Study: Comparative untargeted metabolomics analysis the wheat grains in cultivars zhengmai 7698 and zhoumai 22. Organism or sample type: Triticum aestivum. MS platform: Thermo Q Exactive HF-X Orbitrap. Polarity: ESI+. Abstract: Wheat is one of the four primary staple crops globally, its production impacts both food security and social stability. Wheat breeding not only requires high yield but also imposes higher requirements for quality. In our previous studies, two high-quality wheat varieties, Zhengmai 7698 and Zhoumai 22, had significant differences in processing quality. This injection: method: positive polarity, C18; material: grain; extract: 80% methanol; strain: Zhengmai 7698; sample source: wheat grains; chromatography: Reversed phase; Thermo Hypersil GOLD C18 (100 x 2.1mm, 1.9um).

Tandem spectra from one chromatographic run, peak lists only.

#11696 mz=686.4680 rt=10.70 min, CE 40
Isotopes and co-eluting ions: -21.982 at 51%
300.9514 / 100
301.0105 / 28
327.2256 / 36
378.2868 / 40

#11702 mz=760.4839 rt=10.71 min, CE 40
60.0815 / 4
86.0969 / 21
124.9375 / 18
124.9999 / 17
142.9481 / 4
184.0732 / 100
185.0771 / 4
437.2035 / 44
438.2073 / 2
760.4778 / 25

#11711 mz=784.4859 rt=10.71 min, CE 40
60.0815 / 4
86.0969 / 21
124.9377 / 7
125.0000 / 17
142.9480 / 3
184.0733 / 100
185.0769 / 4
186.0781 / 2

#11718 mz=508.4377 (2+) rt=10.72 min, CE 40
71.0863 / 5
131.0016 / 14
149.0122 / 15
323.2249 / 5
341.2364 / 15
348.2570 / 6
353.7863 / 100
354.2881 / 32
366.2683 / 18
508.4451 / 10

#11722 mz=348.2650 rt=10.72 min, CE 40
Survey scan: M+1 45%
56.9655 / 73
96.9841 / 74
109.9914 / 42
128.0022 / 41
170.0485 / 30
198.0809 / 31
212.0963 / 29
300.9643 / 94
344.2248 / 32
346.2414 / 100

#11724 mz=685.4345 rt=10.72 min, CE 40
300.9724 / 2
421.1345 / 1
685.4444 / 100

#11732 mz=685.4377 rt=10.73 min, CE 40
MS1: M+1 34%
300.9675 / 3
327.2251 / 1
421.1335 / 1
685.4429 / 100

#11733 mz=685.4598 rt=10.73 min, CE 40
76.1557 / 100
76.1644 / 71
300.9519 / 92
421.1344 / 40

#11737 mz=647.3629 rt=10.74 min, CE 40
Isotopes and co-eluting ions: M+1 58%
71.9046 / 1
71.9260 / 2
71.9310 / 2
119.1284 / 1
139.9678 / 1
177.0550 / 1
300.9413 / 1
300.9924 / 1
390.3736 / 1
647.3627 / 100

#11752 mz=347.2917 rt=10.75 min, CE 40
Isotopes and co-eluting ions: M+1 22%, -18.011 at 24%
80.9483 / 1
185.0441 / 1
300.9747 / 3
329.0091 / 1
347.2921 / 100

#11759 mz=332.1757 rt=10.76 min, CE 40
201.8554 / 83
283.7450 / 91
300.9469 / 100
300.9882 / 92

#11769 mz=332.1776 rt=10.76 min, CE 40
77.0014 / 15
125.1163 / 14
300.9549 / 100

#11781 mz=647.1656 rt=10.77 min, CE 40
71.9259 / 32
71.9311 / 26
300.9534 / 9
632.3425 / 6
647.1646 / 100

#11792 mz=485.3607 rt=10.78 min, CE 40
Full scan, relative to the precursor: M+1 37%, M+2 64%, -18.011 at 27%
53.9267 / 2
53.9301 / 2
90.9772 / 1
213.8644 / 1
213.8997 / 4
213.9388 / 2
214.0019 / 1
300.9620 / 2
330.2876 / 1
485.3601 / 100

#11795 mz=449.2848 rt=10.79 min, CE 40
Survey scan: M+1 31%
90.9771 / 67
189.0509 / 2
300.9724 / 10
337.2101 / 4
381.2975 / 100
382.2999 / 9
403.2779 / 3
405.3117 / 7

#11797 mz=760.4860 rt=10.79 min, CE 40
60.0815 / 4
86.0969 / 22
124.9376 / 28
124.9999 / 18
142.9481 / 6
184.0733 / 100
185.0768 / 4
437.2038 / 66
438.2068 / 4
760.4800 / 40

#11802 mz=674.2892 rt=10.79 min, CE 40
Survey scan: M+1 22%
86.0967 / 6
184.0743 / 14
260.7844 / 7
300.9386 / 13
300.9838 / 17
339.2839 / 6
674.2916 / 100

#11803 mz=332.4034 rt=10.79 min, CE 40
82.9427 / 56
283.3296 / 53
300.9728 / 100

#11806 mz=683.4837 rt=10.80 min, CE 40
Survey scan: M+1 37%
90.9770 / 14
163.0468 / 6
238.0031 / 6
300.9716 / 39
361.0948 / 6
431.1689 / 6
615.4948 / 100
650.0649 / 6

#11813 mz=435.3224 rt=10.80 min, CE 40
299.1949 / 62
300.9767 / 100

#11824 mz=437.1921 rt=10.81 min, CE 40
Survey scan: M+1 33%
90.9770 / 5
124.9372 / 1
237.2771 / 1
300.9755 / 4
301.1768 / 1
301.2113 / 8
303.1204 / 1
369.1977 / 1
419.3253 / 1
437.1920 / 100

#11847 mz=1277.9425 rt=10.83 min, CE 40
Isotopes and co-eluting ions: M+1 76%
300.9377 / 9
300.9951 / 6
314.8504 / 2
615.4966 / 28
685.3018 / 4
685.4357 / 100
686.4358 / 10
703.7292 / 3
713.9764 / 2
926.3937 / 2

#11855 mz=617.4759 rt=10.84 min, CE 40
57.0705 / 28
67.0547 / 33
81.0703 / 53
95.0859 / 47
300.9522 / 100

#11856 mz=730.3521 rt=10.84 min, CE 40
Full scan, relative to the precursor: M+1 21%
60.0812 / 4
81.0704 / 4
86.0968 / 20
125.0000 / 18
176.0565 / 4
184.0735 / 100
300.9684 / 26
402.7185 / 3
709.3733 / 8
730.3565 / 45

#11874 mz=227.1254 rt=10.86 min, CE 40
90.9770 / 100
158.9641 / 20
227.1216 / 3

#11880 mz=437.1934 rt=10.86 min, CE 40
90.9772 / 5
189.9498 / 1
214.2507 / 1
300.9700 / 1
301.2117 / 10
303.1206 / 1
369.1994 / 2
419.3278 / 1
437.1947 / 100

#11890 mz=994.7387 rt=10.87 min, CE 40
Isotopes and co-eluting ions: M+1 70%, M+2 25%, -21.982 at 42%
111.0646 / 9
217.0760 / 35
217.1029 / 53
300.9494 / 13
367.8508 / 11
685.4366 / 100

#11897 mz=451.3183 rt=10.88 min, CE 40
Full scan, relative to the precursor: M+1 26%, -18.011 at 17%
90.9771 / 4
246.9439 / 1
300.9706 / 3
315.2274 / 10
316.2280 / 1
383.2098 / 2
419.3282 / 23
433.3032 / 1
437.3359 / 1
451.3134 / 100

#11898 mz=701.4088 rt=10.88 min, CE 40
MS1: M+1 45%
77.9311 / 4
77.9355 / 4
81.0700 / 2
113.0457 / 2
184.0738 / 4
300.9393 / 5
300.9810 / 9
626.7319 / 2
645.3752 / 2
701.4037 / 100

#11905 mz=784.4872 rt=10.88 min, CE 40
60.0815 / 3
86.0969 / 21
124.9376 / 13
124.9999 / 18
142.9479 / 3
167.9796 / 4
184.0732 / 100
185.0770 / 3
461.2045 / 3

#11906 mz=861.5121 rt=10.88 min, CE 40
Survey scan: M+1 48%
145.0280 / 4
177.0551 / 6
251.0914 / 3
300.9714 / 14
613.2072 / 2
667.4484 / 2
706.8134 / 2
710.5156 / 4
861.5064 / 100

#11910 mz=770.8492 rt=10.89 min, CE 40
60.0814 / 4
71.0734 / 2
86.0970 / 22
90.9773 / 3
125.0000 / 17
184.0735 / 100
185.0768 / 3
226.9514 / 2
433.2316 / 3

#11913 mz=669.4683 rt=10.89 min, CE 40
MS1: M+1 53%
53.9151 / 1
93.0698 / 1
95.0864 / 1
225.0344 / 2
300.9643 / 5
317.2092 / 2
339.1530 / 5
373.1963 / 2
426.1765 / 1
669.4645 / 100

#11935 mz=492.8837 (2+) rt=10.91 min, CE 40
90.9771 / 59
109.1014 / 4
158.9639 / 3
213.8486 / 8
213.8860 / 3
220.9345 / 49
226.9505 / 3
288.9219 / 100
356.9087 / 6
424.8968 / 3

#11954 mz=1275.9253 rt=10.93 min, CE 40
130.8995 / 3
213.8438 / 43
232.1773 / 3
300.9531 / 10
613.4806 / 41
613.5843 / 5
680.2596 / 4
685.4351 / 100
686.4352 / 8
784.4756 / 3

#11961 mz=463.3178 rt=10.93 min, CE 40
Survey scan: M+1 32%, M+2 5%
51.4777 / 2
51.4808 / 2
213.8528 / 5
300.9782 / 1
463.3178 / 100

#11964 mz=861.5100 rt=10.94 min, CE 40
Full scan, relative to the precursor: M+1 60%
145.0276 / 5
177.0550 / 13
184.0736 / 2
251.0895 / 3
273.0703 / 3
300.9640 / 16
361.8309 / 2
667.4540 / 4
710.0930 / 4
861.5052 / 100

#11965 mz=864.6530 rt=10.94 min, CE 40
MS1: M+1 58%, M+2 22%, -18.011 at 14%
86.0971 / 1
96.0677 / 3
96.0755 / 2
184.0740 / 3
300.9603 / 6
500.3153 / 5
520.0571 / 1
710.1059 / 1
710.2228 / 1
864.6546 / 100

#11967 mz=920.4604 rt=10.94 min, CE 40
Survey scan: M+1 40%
124.9378 / 18
167.9802 / 23
185.9907 / 6
300.9783 / 9
325.2105 / 12
439.2221 / 13
461.2026 / 12
504.2433 / 7
784.4855 / 100
785.4808 / 7

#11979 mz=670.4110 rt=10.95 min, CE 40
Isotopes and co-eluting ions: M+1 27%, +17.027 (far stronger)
69.0707 / 34
81.0703 / 36
300.9657 / 100
337.2348 / 61
340.1572 / 63
429.7771 / 32

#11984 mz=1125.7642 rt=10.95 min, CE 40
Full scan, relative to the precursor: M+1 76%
124.9374 / 6
167.9802 / 7
300.9798 / 17
463.3185 / 58
685.4349 / 100
686.4397 / 10
710.2443 / 8
784.4877 / 6
785.4889 / 35
1125.7487 / 12

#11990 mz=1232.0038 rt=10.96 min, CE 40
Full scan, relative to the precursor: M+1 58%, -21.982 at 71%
300.9319 / 100
300.9933 / 91
615.4934 / 73
639.4965 / 97
685.4366 / 35
686.4401 / 37
713.9890 / 47
731.5080 / 34
966.9875 / 33
990.1560 / 33

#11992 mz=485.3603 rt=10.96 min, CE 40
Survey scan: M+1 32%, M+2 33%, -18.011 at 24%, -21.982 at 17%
53.9268 / 2
53.9299 / 2
54.0387 / 1
64.9780 / 1
84.0991 / 1
90.9768 / 1
214.2061 / 10
300.9387 / 1
300.9805 / 2
485.3599 / 100

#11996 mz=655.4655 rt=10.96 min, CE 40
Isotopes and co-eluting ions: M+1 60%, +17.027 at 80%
90.9770 / 16
93.0702 / 17
216.0354 / 16
237.0803 / 24
300.9663 / 100
317.2092 / 34
319.1938 / 25
373.2374 / 16

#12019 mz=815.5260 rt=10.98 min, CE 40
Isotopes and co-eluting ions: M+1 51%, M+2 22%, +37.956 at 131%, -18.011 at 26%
60.0814 / 5
81.0703 / 4
86.0969 / 24
95.0856 / 4
125.0000 / 20
184.0734 / 100
185.0770 / 12
300.9712 / 9
519.2941 / 5
815.5240 / 43

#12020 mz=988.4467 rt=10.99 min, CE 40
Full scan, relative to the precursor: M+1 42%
124.9374 / 18
167.9795 / 23
300.9388 / 18
300.9833 / 21
325.2131 / 12
439.2213 / 14
461.2035 / 15
504.2408 / 11
784.4855 / 100
785.4894 / 15

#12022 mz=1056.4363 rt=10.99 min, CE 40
124.9378 / 18
167.9802 / 20
300.9482 / 30
393.2990 / 41
439.2221 / 17
461.2059 / 13
504.2464 / 11
685.4357 / 91
686.4406 / 42
784.4870 / 100

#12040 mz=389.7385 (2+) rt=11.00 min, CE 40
136.9312 / 35
154.9418 / 41
172.9523 / 16
210.9681 / 30
300.9790 / 18
319.1940 / 24
337.2066 / 14
455.1874 / 54
473.1977 / 100
474.2024 / 19

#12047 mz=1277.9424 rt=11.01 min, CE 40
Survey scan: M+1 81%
300.9520 / 3
615.4946 / 25
685.4352 / 100
686.4378 / 10

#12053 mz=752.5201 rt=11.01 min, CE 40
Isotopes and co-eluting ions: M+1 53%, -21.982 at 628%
67.0548 / 24
81.0704 / 28
86.0969 / 63
95.0859 / 22
146.9817 / 100
262.2528 / 24
569.4543 / 56
685.4353 / 50
693.4455 / 58
752.5165 / 74

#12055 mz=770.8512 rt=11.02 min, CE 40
60.0815 / 4
86.0970 / 21
125.0000 / 17
184.0735 / 100
185.0771 / 6

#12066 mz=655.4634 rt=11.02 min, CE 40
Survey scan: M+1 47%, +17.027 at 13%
69.0704 / 25
300.9725 / 53
317.2086 / 100
319.1932 / 46
337.2059 / 33
618.1266 / 23

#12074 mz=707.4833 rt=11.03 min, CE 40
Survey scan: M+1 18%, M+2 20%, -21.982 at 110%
90.9393 / 5
90.9769 / 7
184.0735 / 12
300.9738 / 60
356.2851 / 5
359.2561 / 6
439.2021 / 5
639.4949 / 60
640.4953 / 5
707.4918 / 100

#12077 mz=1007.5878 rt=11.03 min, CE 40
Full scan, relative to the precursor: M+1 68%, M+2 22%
97.0287 / 15
187.0073 / 18
300.9521 / 100
552.3189 / 15
709.7452 / 19
709.8600 / 28
939.6116 / 82

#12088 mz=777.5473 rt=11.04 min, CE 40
60.0816 / 4
86.0970 / 23
87.1003 / 3
98.9846 / 2
125.0000 / 19
184.0735 / 100
185.0772 / 12
300.9786 / 2
777.5508 / 43

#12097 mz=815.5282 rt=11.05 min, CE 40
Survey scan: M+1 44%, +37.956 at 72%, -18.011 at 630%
60.0815 / 4
71.0737 / 2
86.0969 / 22
87.1002 / 2
95.0860 / 2
124.9999 / 19
184.0734 / 100
185.0769 / 12
300.9854 / 2
815.5213 / 23

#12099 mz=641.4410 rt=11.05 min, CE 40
300.9422 / 90
300.9852 / 100

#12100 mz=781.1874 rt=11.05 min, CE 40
60.0815 / 4
71.0736 / 2
86.0969 / 22
98.9845 / 2
124.9999 / 18
184.0733 / 100
185.0769 / 4

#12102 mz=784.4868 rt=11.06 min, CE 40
60.0815 / 4
86.0970 / 22
98.9845 / 2
124.9377 / 5
125.0000 / 17
167.9798 / 5
184.0734 / 100
185.0769 / 3
461.2047 / 2

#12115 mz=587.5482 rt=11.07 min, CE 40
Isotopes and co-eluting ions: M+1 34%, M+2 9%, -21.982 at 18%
57.0706 / 1
64.9781 / 1
67.0549 / 1
71.0861 / 1
81.0704 / 1
145.1013 / 1
300.9729 / 1
587.5457 / 100
